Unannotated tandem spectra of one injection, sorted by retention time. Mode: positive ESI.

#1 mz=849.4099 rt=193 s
(86.093, 2) (110.069, 3) (129.103, 2) (213.084, 2) (290.172, 2)
(291.167, 2) (314.128, 2) (320.174, 2) (327.127, 2) (331.128, 2)
(338.078, 2) (348.166, 17) (399.260, 2) (412.238, 2) (484.238, 4)
(498.300, 2) (502.249, 20) (503.252, 7) (560.244, 6) (561.244, 3)
(610.303, 2) (621.308, 3) (639.314, 2) (643.261, 2) (661.292, 3)
(686.297, 2) (699.299, 2) (718.315, 4) (736.346, 2) (804.869, 2)
(807.997, 5) (831.384, 5) (845.374, 2) (846.409, 2) (847.444, 3)
(849.409, 100)

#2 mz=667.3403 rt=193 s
(86.097, 5) (87.096, 4) (120.077, 4) (129.099, 9) (130.065, 5)
(133.060, 6) (136.072, 5) (166.089, 5) (187.070, 4) (204.121, 5)
(209.105, 5) (213.085, 10) (229.117, 4) (229.153, 6) (230.077, 4)
(230.112, 100) (231.116, 24) (244.130, 5) (245.076, 5) (263.143, 5)
(269.171, 4) (277.127, 5) (279.138, 6) (297.156, 38) (298.156, 10)
(325.150, 30) (326.161, 8) (332.109, 4) (337.186, 5) (343.193, 11)
(344.224, 4) (410.240, 5) (438.231, 12) (610.630, 4) (625.308, 5)
(660.423, 5)

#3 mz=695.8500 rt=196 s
(201.123, 13) (215.136, 13) (216.098, 11) (229.150, 11) (230.111, 26)
(243.136, 11) (244.093, 50) (271.174, 11) (279.163, 10) (282.147, 11)
(353.206, 11) (357.182, 25) (358.182, 17) (428.263, 11) (467.267, 12)
(480.244, 11) (481.236, 12) (514.267, 25) (565.781, 12) (574.324, 11)
(596.288, 12) (613.337, 14) (664.335, 10) (674.370, 21) (674.842, 19)
(684.368, 13) (687.337, 21) (692.339, 12) (692.855, 11) (693.336, 13)
(693.397, 17) (694.319, 21) (695.850, 100)

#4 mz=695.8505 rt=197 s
(201.087, 7) (215.138, 23) (229.154, 11) (244.091, 48) (271.175, 13)
(323.211, 9) (341.172, 7) (352.199, 7) (357.176, 38) (367.189, 7)
(438.233, 8) (497.232, 15) (498.229, 10) (514.259, 32) (515.268, 9)
(544.294, 8) (553.299, 8) (567.273, 16) (570.322, 7) (574.309, 10)
(574.811, 10) (596.298, 13) (598.303, 7) (613.327, 38) (614.325, 9)
(674.337, 24) (674.845, 12) (676.850, 7) (684.367, 14) (685.361, 7)
(687.338, 20) (687.833, 10) (693.336, 16) (693.378, 8) (693.819, 8)
(695.847, 100)

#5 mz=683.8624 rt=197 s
(115.080, 4) (187.106, 10) (215.138, 8) (219.109, 6) (229.153, 11)
(230.116, 12) (233.150, 7) (277.114, 5) (282.125, 5) (286.177, 6)
(288.127, 4) (318.178, 7) (342.216, 5) (364.128, 5) (369.176, 7)
(374.206, 4) (441.226, 5) (458.225, 7) (466.189, 7) (476.249, 5)
(500.258, 6) (507.194, 5) (511.199, 4) (564.312, 6) (566.306, 7)
(567.300, 5) (591.790, 5) (627.348, 5) (627.826, 6) (663.280, 5)
(674.374, 12) (680.876, 6) (681.315, 5) (681.363, 5) (682.330, 8)
(683.861, 100)

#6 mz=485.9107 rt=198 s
(86.095, 30) (101.067, 20) (110.072, 16) (120.081, 23) (129.101, 51)
(132.077, 20) (132.100, 20) (136.077, 21) (143.118, 13) (147.113, 21)
(187.104, 13) (187.141, 19) (197.126, 31) (201.122, 100) (203.105, 16)
(215.136, 48) (216.095, 20) (226.081, 21) (229.115, 36) (229.154, 47)
(230.118, 12) (231.081, 12) (242.148, 63) (243.110, 88) (243.133, 63)
(244.093, 47) (245.183, 27) (246.142, 14) (260.160, 42) (260.195, 29)
(261.151, 18) (339.166, 12) (356.194, 24) (357.175, 60) (371.228, 18)
(484.312, 91)

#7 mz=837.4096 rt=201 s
(166.082, 18) (187.146, 11) (215.136, 8) (263.140, 9) (300.120, 11)
(301.112, 17) (306.145, 8) (354.165, 9) (368.182, 9) (386.208, 15)
(399.165, 8) (402.171, 8) (424.142, 9) (441.174, 14) (452.210, 10)
(458.200, 22) (459.218, 9) (497.263, 9) (515.247, 29) (516.251, 12)
(573.287, 8) (606.249, 16) (623.284, 14) (624.286, 9) (629.319, 10)
(630.326, 9) (638.289, 9) (655.305, 14) (777.393, 15) (794.397, 22)
(802.367, 10) (820.389, 45) (821.400, 9) (822.392, 11) (835.417, 8)
(837.406, 100)

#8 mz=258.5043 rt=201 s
(86.095, 11) (103.055, 28) (109.069, 8) (112.084, 12) (114.096, 16)
(116.075, 9) (120.079, 100) (121.082, 7) (129.100, 19) (137.071, 7)
(138.129, 7) (139.093, 14) (140.081, 10) (157.108, 12) (164.093, 12)
(165.092, 7) (174.133, 12) (183.151, 7) (185.098, 24) (186.149, 7)
(191.114, 7) (197.165, 9) (207.148, 34) (211.141, 18) (212.144, 7)
(214.205, 9) (225.167, 8) (228.107, 10) (229.043, 9) (229.153, 10)
(242.187, 14) (251.150, 15) (253.163, 41) (254.166, 12) (255.127, 10)
(255.169, 7)

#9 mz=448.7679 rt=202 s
(86.095, 3) (120.082, 5) (129.104, 4) (132.101, 4) (136.077, 5)
(140.081, 3) (166.086, 3) (181.094, 3) (187.108, 3) (187.143, 2)
(201.087, 2) (201.124, 5) (226.117, 4) (229.157, 4) (240.142, 5)
(243.134, 3) (249.102, 2) (263.139, 4) (268.139, 8) (269.138, 2)
(304.155, 3) (319.203, 3) (327.702, 10) (353.228, 3) (362.698, 3)
(364.200, 3) (369.225, 3) (381.221, 3) (383.211, 3) (383.721, 3)
(392.224, 47) (392.730, 16) (393.229, 5) (400.222, 2) (417.249, 4)
(448.768, 100)

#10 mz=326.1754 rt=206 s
(86.095, 20) (112.085, 10) (113.068, 5) (115.084, 10) (120.079, 20)
(126.053, 5) (129.064, 20) (141.100, 7) (145.057, 6) (153.063, 6)
(156.105, 7) (157.107, 6) (158.091, 10) (166.087, 6) (171.075, 17)
(175.117, 44) (183.110, 10) (185.100, 10) (189.086, 10) (201.122, 100)
(202.127, 9) (211.143, 7) (229.116, 6) (253.165, 28) (254.165, 6)
(262.156, 12) (263.140, 17) (270.194, 5) (271.177, 8) (288.130, 5)
(288.202, 89) (289.204, 21) (305.160, 45) (306.161, 5) (322.185, 20)
(323.188, 5)

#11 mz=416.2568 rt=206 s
(86.094, 27) (110.067, 15) (112.085, 8) (127.084, 8) (129.100, 41)
(143.119, 14) (155.080, 26) (156.075, 70) (157.110, 13) (159.089, 10)
(187.069, 21) (199.180, 7) (200.138, 22) (201.121, 22) (215.136, 9)
(225.169, 13) (242.196, 26) (253.166, 10) (256.127, 7) (269.205, 10)
(270.190, 39) (284.124, 32) (284.169, 22) (290.161, 6) (300.154, 17)
(301.156, 7) (355.207, 15) (355.282, 54) (356.282, 12) (366.247, 8)
(371.188, 9) (376.205, 10) (382.295, 10) (383.274, 100) (384.279, 20)
(397.208, 15)

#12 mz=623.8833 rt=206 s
(86.094, 9) (120.079, 10) (136.073, 10) (156.075, 31) (187.104, 6)
(201.122, 7) (215.106, 7) (215.136, 8) (216.099, 6) (226.082, 6)
(232.129, 17) (233.166, 11) (235.105, 6) (243.133, 8) (261.160, 34)
(263.107, 7) (263.141, 17) (280.130, 9) (281.130, 6) (343.162, 6)
(346.134, 8) (358.172, 7) (361.173, 17) (390.200, 15) (391.203, 7)
(442.257, 6) (474.265, 9) (496.356, 6) (504.243, 11) (505.231, 7)
(506.225, 8) (621.323, 27) (621.790, 6) (622.029, 100) (622.324, 21)
(623.883, 70)

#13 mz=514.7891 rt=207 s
(86.095, 26) (102.055, 9) (110.069, 4) (118.085, 4) (129.101, 4)
(136.072, 4) (171.111, 5) (186.122, 22) (187.073, 4) (187.106, 4)
(189.122, 5) (197.127, 6) (201.123, 5) (214.117, 14) (215.137, 100)
(216.141, 9) (226.079, 5) (229.155, 5) (243.132, 57) (244.091, 11)
(244.132, 6) (253.163, 4) (343.161, 5) (357.175, 30) (358.178, 9)
(368.189, 5) (385.214, 5) (428.251, 6) (442.251, 7) (443.224, 7)
(456.247, 13) (460.251, 35) (461.256, 6) (483.303, 6) (514.790, 21)

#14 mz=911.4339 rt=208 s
(231.097, 11) (249.110, 10) (258.143, 64) (285.197, 7) (293.112, 19)
(343.235, 17) (353.214, 9) (371.228, 62) (372.230, 13) (376.182, 7)
(393.208, 6) (421.206, 16) (422.157, 31) (489.272, 9) (500.273, 12)
(506.293, 18) (523.200, 22) (534.291, 47) (535.293, 14) (541.213, 64)
(542.223, 9) (550.251, 14) (635.341, 16) (636.336, 7) (646.326, 7)
(654.296, 7) (663.332, 55) (664.336, 17) (679.298, 10) (680.292, 7)
(774.378, 7) (792.373, 37) (793.383, 19) (893.410, 10) (894.434, 8)
(911.434, 100)

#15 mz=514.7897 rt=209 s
(86.094, 18) (102.053, 7) (115.085, 4) (120.079, 5) (186.123, 14)
(197.126, 5) (214.117, 13) (215.138, 100) (216.142, 10) (217.145, 3)
(226.084, 5) (226.152, 3) (229.152, 7) (243.133, 55) (244.093, 8)
(244.136, 5) (286.140, 4) (343.159, 5) (357.176, 30) (358.177, 6)
(368.194, 5) (376.708, 3) (393.211, 4) (428.251, 8) (439.231, 4)
(442.253, 5) (443.225, 4) (456.246, 15) (460.250, 24) (461.252, 6)
(474.269, 4) (514.789, 20)

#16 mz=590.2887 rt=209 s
(136.073, 74) (165.054, 11) (182.080, 55) (183.085, 11) (193.095, 26)
(215.135, 14) (217.085, 9) (231.097, 7) (239.103, 100) (240.104, 16)
(265.116, 9) (293.114, 36) (294.110, 7) (322.154, 10) (340.158, 17)
(344.176, 7) (350.133, 33) (357.174, 8) (368.145, 25) (395.202, 13)
(406.722, 8) (421.215, 38) (439.230, 72) (440.230, 20) (457.235, 16)
(458.246, 8) (459.216, 10) (471.239, 7) (499.746, 8) (500.256, 9)
(503.245, 18) (513.203, 7) (531.205, 14) (536.283, 9) (588.332, 8)
(590.283, 14)

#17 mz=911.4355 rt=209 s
(136.074, 9) (245.192, 7) (249.119, 7) (258.143, 34) (360.139, 10)
(371.227, 31) (372.232, 8) (406.195, 12) (407.198, 8) (422.154, 12)
(427.246, 7) (441.191, 8) (455.248, 7) (488.277, 8) (506.300, 13)
(523.205, 11) (534.284, 14) (535.286, 9) (541.208, 20) (550.308, 6)
(633.896, 7) (645.314, 9) (663.327, 14) (663.680, 6) (665.346, 7)
(764.381, 6) (791.873, 7) (792.374, 26) (793.356, 7) (793.391, 12)
(894.425, 9) (895.451, 7) (908.440, 8) (908.525, 7) (909.440, 7)
(911.443, 100)

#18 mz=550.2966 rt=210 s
(84.078, 22) (86.093, 58) (102.053, 22) (110.071, 23) (120.079, 65)
(129.063, 20) (129.100, 68) (136.074, 32) (141.101, 19) (159.087, 27)
(166.087, 28) (173.090, 19) (185.097, 23) (186.122, 20) (197.126, 30)
(199.179, 32) (201.121, 100) (202.126, 27) (203.099, 27) (215.134, 34)
(217.085, 27) (226.115, 19) (229.126, 21) (233.101, 20) (233.164, 20)
(243.138, 23) (249.090, 20) (258.146, 30) (263.137, 21) (288.201, 20)
(297.155, 48) (305.160, 27) (385.191, 19) (403.225, 54) (435.273, 26)
(550.292, 44)

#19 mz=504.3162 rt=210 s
(84.080, 9) (86.094, 7) (110.065, 5) (120.077, 10) (127.085, 4)
(129.067, 5) (129.100, 24) (130.103, 4) (136.074, 10) (159.091, 10)
(167.086, 4) (173.055, 4) (175.086, 4) (183.113, 4) (187.072, 4)
(188.068, 6) (195.082, 6) (197.130, 4) (197.161, 5) (199.183, 4)
(201.121, 9) (202.084, 4) (215.138, 6) (223.107, 4) (229.154, 5)
(242.190, 5) (243.131, 4) (253.160, 4) (254.149, 4) (259.092, 6)
(263.138, 100) (264.141, 18) (280.126, 4) (344.148, 4) (371.169, 4)
(376.225, 4)

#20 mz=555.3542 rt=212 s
(86.095, 7) (120.080, 4) (130.085, 6) (136.074, 4) (145.059, 3)
(147.109, 6) (187.103, 2) (197.130, 2) (199.177, 7) (200.137, 3)
(211.143, 3) (215.135, 6) (216.095, 4) (218.149, 9) (229.155, 16)
(230.149, 4) (242.149, 3) (254.145, 3) (258.143, 20) (259.150, 2)
(263.140, 3) (295.165, 6) (297.154, 12) (325.150, 13) (326.154, 3)
(343.231, 6) (371.228, 15) (372.232, 6) (390.246, 4) (440.251, 3)
(468.366, 4) (496.364, 7) (542.284, 2) (552.290, 5) (553.805, 5)
(555.355, 100)

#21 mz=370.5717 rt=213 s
(84.042, 13) (86.095, 14) (110.071, 17) (112.084, 20) (120.080, 33)
(127.085, 21) (129.100, 29) (130.063, 19) (130.082, 17) (136.074, 13)
(147.111, 24) (155.079, 24) (157.106, 21) (157.130, 12) (158.117, 15)
(159.087, 14) (166.083, 13) (183.148, 25) (186.121, 12) (218.149, 23)
(225.169, 29) (235.114, 19) (240.133, 12) (242.198, 59) (243.202, 12)
(253.164, 12) (256.127, 25) (269.208, 15) (270.187, 38) (271.196, 11)
(284.124, 98) (300.152, 24) (331.230, 27) (355.281, 100) (356.284, 16)
(365.261, 17)

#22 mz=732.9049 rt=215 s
(187.069, 2) (187.110, 1) (197.128, 1) (201.099, 2) (215.131, 2)
(217.086, 2) (230.155, 2) (258.147, 5) (260.195, 2) (343.239, 1)
(363.223, 1) (371.226, 2) (376.197, 2) (435.184, 1) (457.228, 2)
(459.296, 1) (489.278, 3) (517.272, 3) (553.786, 2) (555.345, 2)
(598.270, 2) (598.304, 2) (601.238, 1) (616.349, 2) (641.285, 2)
(642.294, 1) (658.339, 2) (671.335, 2) (723.859, 1) (729.847, 1)
(729.910, 2) (730.365, 1) (730.413, 3) (730.885, 2) (731.402, 6)
(732.904, 100)

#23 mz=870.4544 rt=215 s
(186.087, 6) (213.082, 6) (270.107, 6) (287.134, 7) (359.232, 6)
(370.172, 4) (398.164, 32) (399.173, 5) (416.250, 6) (469.247, 5)
(494.228, 5) (497.235, 29) (498.233, 8) (511.243, 5) (555.358, 5)
(610.322, 9) (611.302, 4) (612.300, 6) (622.282, 19) (623.274, 5)
(628.328, 100) (629.328, 27) (630.334, 11) (640.297, 19) (641.301, 10)
(642.299, 6) (643.306, 4) (693.346, 5) (711.366, 7) (721.345, 12)
(722.352, 4) (739.360, 41) (740.360, 11) (852.426, 6) (853.440, 5)
(870.455, 86)

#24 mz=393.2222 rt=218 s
(84.078, 21) (85.086, 8) (86.093, 16) (91.051, 11) (93.070, 8)
(118.090, 8) (120.078, 78) (120.098, 11) (129.100, 31) (132.103, 12)
(133.061, 8) (143.115, 16) (155.079, 11) (156.100, 14) (157.139, 9)
(166.084, 20) (167.082, 13) (183.113, 15) (184.091, 9) (187.139, 8)
(200.138, 19) (201.121, 100) (203.108, 8) (213.090, 8) (225.145, 9)
(229.126, 11) (232.117, 10) (235.105, 29) (236.106, 8) (262.123, 9)
(263.101, 11) (264.117, 8) (268.167, 8) (313.232, 12) (337.664, 8)
(376.230, 9)

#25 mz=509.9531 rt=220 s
(86.094, 10) (120.080, 54) (129.101, 30) (130.102, 9) (166.084, 10)
(173.126, 11) (185.166, 18) (186.124, 12) (201.125, 17) (203.067, 10)
(203.102, 8) (213.158, 8) (215.137, 12) (226.116, 22) (229.118, 20)
(229.154, 8) (230.160, 8) (231.094, 26) (243.142, 12) (263.141, 11)
(271.147, 7) (277.118, 30) (278.121, 10) (279.167, 30) (295.166, 7)
(299.204, 8) (303.205, 19) (314.187, 8) (344.147, 7) (386.174, 21)
(416.286, 10) (469.310, 9) (504.611, 15) (509.952, 100)

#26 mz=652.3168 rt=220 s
(117.063, 16) (187.102, 14) (202.081, 28) (203.112, 19) (215.140, 40)
(233.097, 14) (243.123, 16) (263.135, 19) (275.132, 23) (303.126, 53)
(371.223, 15) (373.137, 14) (384.179, 15) (386.164, 32) (389.238, 21)
(396.162, 15) (404.173, 14) (431.218, 15) (517.206, 17) (544.233, 15)
(580.803, 15) (598.310, 17) (629.330, 100) (629.830, 58) (630.329, 23)
(634.300, 14) (640.304, 13) (640.641, 17) (646.314, 21) (646.646, 23)
(646.984, 20) (647.320, 14) (649.311, 20) (649.356, 14) (650.361, 14)
(652.319, 78)

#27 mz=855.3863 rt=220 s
(182.088, 9) (233.140, 8) (239.102, 13) (343.202, 13) (346.214, 12)
(368.144, 11) (472.288, 8) (483.510, 14) (484.314, 9) (486.213, 10)
(509.252, 9) (531.211, 20) (560.261, 12) (565.751, 8) (577.290, 8)
(623.228, 8) (623.342, 10) (642.333, 8) (651.274, 11) (669.859, 9)
(697.734, 8) (701.300, 11) (736.333, 22) (741.342, 32) (742.356, 10)
(756.362, 9) (765.414, 17) (768.458, 9) (843.383, 11) (851.651, 9)
(851.909, 15) (852.412, 11) (852.453, 15) (853.382, 17) (853.447, 22)
(855.387, 100)

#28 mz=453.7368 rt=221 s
(86.094, 50) (120.078, 59) (129.101, 20) (132.099, 38) (136.076, 20)
(152.137, 16) (159.088, 22) (159.112, 25) (166.085, 44) (173.129, 23)
(184.075, 19) (185.055, 60) (197.121, 21) (201.121, 49) (202.082, 20)
(215.138, 29) (227.172, 17) (229.154, 44) (230.076, 100) (231.079, 16)
(249.121, 24) (251.149, 18) (256.130, 15) (263.136, 25) (269.135, 22)
(271.171, 23) (279.170, 16) (284.122, 15) (288.199, 39) (304.159, 21)
(343.163, 17) (416.195, 23) (417.246, 48) (445.198, 19) (451.222, 26)
(452.224, 15)

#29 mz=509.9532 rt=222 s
(84.079, 18) (86.093, 28) (104.052, 16) (115.084, 20) (120.079, 43)
(129.100, 58) (132.078, 23) (136.077, 29) (141.099, 19) (166.084, 28)
(185.162, 45) (186.127, 32) (187.088, 18) (201.121, 100) (203.104, 18)
(215.139, 26) (226.117, 18) (228.133, 18) (229.118, 66) (229.153, 56)
(231.104, 19) (235.109, 50) (236.108, 23) (240.133, 16) (243.130, 19)
(247.135, 17) (281.111, 45) (282.115, 16) (295.172, 16) (334.157, 18)
(339.225, 16) (344.153, 24) (397.150, 16) (476.932, 21) (500.253, 18)
(509.955, 39)

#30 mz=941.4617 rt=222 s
(173.093, 6) (202.120, 9) (211.143, 21) (229.114, 9) (293.124, 16)
(298.171, 10) (379.196, 6) (411.268, 11) (412.258, 6) (455.356, 6)
(457.237, 9) (472.309, 6) (475.256, 7) (498.318, 6) (503.249, 21)
(516.270, 8) (531.206, 13) (532.210, 9) (556.328, 6) (564.157, 7)
(574.323, 19) (575.331, 8) (584.284, 8) (647.224, 7) (655.619, 6)
(696.351, 10) (734.396, 7) (741.344, 100) (742.350, 32) (743.338, 10)
(760.392, 8) (862.386, 6) (925.385, 7) (939.357, 7) (939.438, 9)
(941.465, 39)

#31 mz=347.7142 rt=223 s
(86.095, 14) (103.051, 5) (110.069, 51) (120.077, 10) (132.098, 13)
(136.074, 10) (138.064, 5) (140.075, 3) (140.105, 4) (155.088, 3)
(157.130, 4) (173.129, 5) (178.133, 28) (201.121, 3) (206.126, 5)
(207.114, 6) (214.151, 4) (223.155, 49) (224.156, 8) (233.140, 11)
(242.150, 5) (250.166, 5) (251.148, 100) (252.154, 14) (253.162, 4)
(268.173, 8) (299.153, 5) (302.159, 16) (303.161, 11) (322.183, 4)
(333.217, 3) (338.199, 3) (343.184, 3) (344.174, 36) (345.174, 4)
(346.171, 5)

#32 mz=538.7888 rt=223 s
(86.094, 8) (102.053, 10) (120.079, 87) (129.100, 13) (136.075, 35)
(166.086, 8) (169.097, 8) (173.088, 10) (197.133, 8) (201.121, 10)
(211.140, 10) (215.137, 43) (228.168, 8) (229.154, 14) (233.164, 100)
(234.172, 17) (235.168, 8) (243.134, 28) (259.090, 11) (261.159, 54)
(274.113, 8) (277.120, 9) (279.165, 14) (295.165, 43) (361.182, 30)
(362.194, 11) (390.201, 19) (406.190, 8) (457.240, 9) (465.260, 9)
(474.263, 49) (475.262, 12) (536.313, 12) (536.847, 8) (537.257, 8)
(538.789, 27)

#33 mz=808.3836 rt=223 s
(120.077, 33) (169.130, 15) (171.074, 13) (187.109, 12) (202.081, 27)
(215.138, 13) (219.147, 14) (230.076, 13) (235.103, 14) (263.137, 14)
(272.155, 14) (313.123, 15) (321.153, 17) (331.151, 15) (349.152, 100)
(350.157, 21) (420.225, 17) (430.201, 18) (431.193, 16) (448.216, 49)
(449.214, 12) (449.236, 14) (460.245, 28) (487.245, 13) (517.248, 13)
(519.251, 15) (544.258, 14) (545.267, 12) (562.263, 14) (607.307, 14)
(642.302, 14) (677.277, 46) (694.356, 15) (804.349, 12) (806.355, 19)
(808.376, 73)

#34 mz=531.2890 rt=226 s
(86.099, 2) (101.067, 2) (120.078, 13) (136.072, 2) (169.132, 2)
(173.123, 2) (186.124, 2) (199.180, 2) (215.138, 100) (216.141, 15)
(217.082, 4) (217.137, 2) (229.117, 2) (229.152, 2) (245.128, 3)
(272.174, 2) (273.163, 2) (295.173, 5) (299.169, 2) (300.154, 2)
(313.152, 2) (314.153, 2) (318.178, 2) (330.165, 2) (342.176, 2)
(350.689, 6) (362.209, 14) (401.713, 3) (402.212, 2) (424.221, 2)
(459.225, 4) (464.233, 2) (472.749, 4) (527.289, 2) (528.308, 2)
(531.286, 6)

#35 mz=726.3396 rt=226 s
(86.095, 8) (129.101, 16) (213.160, 8) (215.138, 9) (229.151, 13)
(243.133, 8) (316.114, 12) (329.154, 8) (344.139, 9) (349.140, 8)
(357.146, 7) (358.156, 13) (397.178, 10) (429.216, 11) (453.725, 10)
(471.201, 16) (476.210, 7) (484.246, 8) (514.285, 7) (531.283, 9)
(540.322, 7) (542.226, 18) (543.235, 6) (543.293, 6) (558.239, 7)
(559.253, 7) (580.299, 8) (706.292, 8) (722.395, 10) (722.918, 7)
(723.031, 11) (723.374, 31) (724.320, 9) (724.359, 10) (724.448, 8)
(726.335, 100)

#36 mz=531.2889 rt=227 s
(120.080, 20) (171.072, 2) (185.128, 2) (186.122, 2) (187.141, 5)
(197.130, 2) (198.088, 2) (201.122, 5) (215.138, 100) (216.140, 10)
(217.081, 4) (229.151, 2) (245.129, 5) (268.165, 2) (272.172, 4)
(276.131, 2) (295.169, 4) (300.167, 2) (301.158, 2) (313.155, 2)
(314.150, 2) (331.169, 3) (336.696, 3) (340.696, 2) (350.685, 4)
(351.185, 2) (362.208, 10) (364.186, 2) (402.210, 3) (402.714, 3)
(424.223, 5) (425.220, 2) (442.199, 2) (472.743, 4) (473.256, 2)
(531.289, 2)

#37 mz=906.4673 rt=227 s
(215.140, 1) (217.130, 2) (229.153, 1) (230.074, 2) (250.160, 2)
(263.137, 1) (288.198, 2) (300.166, 1) (329.180, 1) (343.165, 1)
(354.186, 1) (560.278, 1) (619.274, 1) (646.287, 2) (677.397, 6)
(678.415, 1) (728.826, 1) (729.485, 1) (752.362, 1) (758.365, 2)
(758.962, 1) (759.338, 1) (771.115, 1) (775.352, 2) (793.368, 2)
(841.838, 1) (878.607, 1) (883.076, 1) (883.901, 1) (886.962, 1)
(890.439, 2) (902.504, 3) (903.408, 1) (903.524, 3) (904.509, 1)
(906.465, 100)

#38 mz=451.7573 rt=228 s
(86.095, 21) (87.054, 9) (88.038, 5) (113.069, 5) (118.083, 6)
(120.078, 24) (143.043, 6) (173.127, 100) (174.130, 13) (175.128, 5)
(184.071, 16) (185.098, 9) (201.122, 22) (202.081, 26) (213.051, 5)
(229.156, 8) (230.075, 38) (237.132, 12) (254.162, 34) (271.172, 13)
(281.114, 9) (288.200, 13) (293.157, 7) (302.168, 11) (304.161, 14)
(343.162, 11) (351.702, 12) (352.196, 6) (356.207, 4) (373.234, 11)
(384.201, 8) (385.210, 4) (401.228, 18) (417.245, 22) (433.212, 5)
(449.234, 6)

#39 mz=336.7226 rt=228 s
(86.095, 14) (112.086, 13) (115.082, 5) (132.100, 12) (141.105, 4)
(143.114, 5) (152.108, 4) (154.098, 6) (155.081, 8) (157.105, 4)
(157.133, 4) (169.108, 23) (171.079, 4) (187.141, 8) (195.116, 4)
(197.104, 40) (213.147, 5) (214.128, 40) (215.134, 7) (231.156, 12)
(233.144, 10) (237.160, 5) (240.174, 6) (260.145, 5) (268.072, 4)
(268.177, 8) (281.205, 5) (282.190, 28) (283.191, 14) (299.217, 100)
(300.221, 30) (309.200, 4) (310.184, 18) (326.228, 19) (327.215, 55)
(328.217, 12)

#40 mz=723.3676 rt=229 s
(185.162, 56) (213.158, 48) (214.166, 14) (215.131, 9) (219.144, 8)
(229.158, 8) (232.126, 10) (244.134, 10) (247.146, 23) (261.160, 8)
(263.138, 8) (300.188, 9) (316.117, 8) (343.160, 15) (357.179, 13)
(360.225, 12) (361.171, 18) (376.209, 8) (474.256, 28) (475.258, 12)
(489.266, 44) (490.281, 9) (558.245, 8) (586.289, 14) (603.307, 18)
(604.298, 18) (605.289, 12) (646.644, 10) (672.441, 10) (703.374, 23)
(717.361, 27) (720.390, 100) (721.395, 83) (721.568, 8) (721.842, 9)
(723.368, 40)

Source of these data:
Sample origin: Homo sapiens
Mass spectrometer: maXis
Preparation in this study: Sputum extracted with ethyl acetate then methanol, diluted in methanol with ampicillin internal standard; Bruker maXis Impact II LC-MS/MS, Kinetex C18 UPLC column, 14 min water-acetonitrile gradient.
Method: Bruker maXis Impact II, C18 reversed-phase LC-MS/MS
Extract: ethyl acetate and methanol
Clinical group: cystic fibrosis
Material: sputum
Data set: Longitudinal CF Sputum Samples
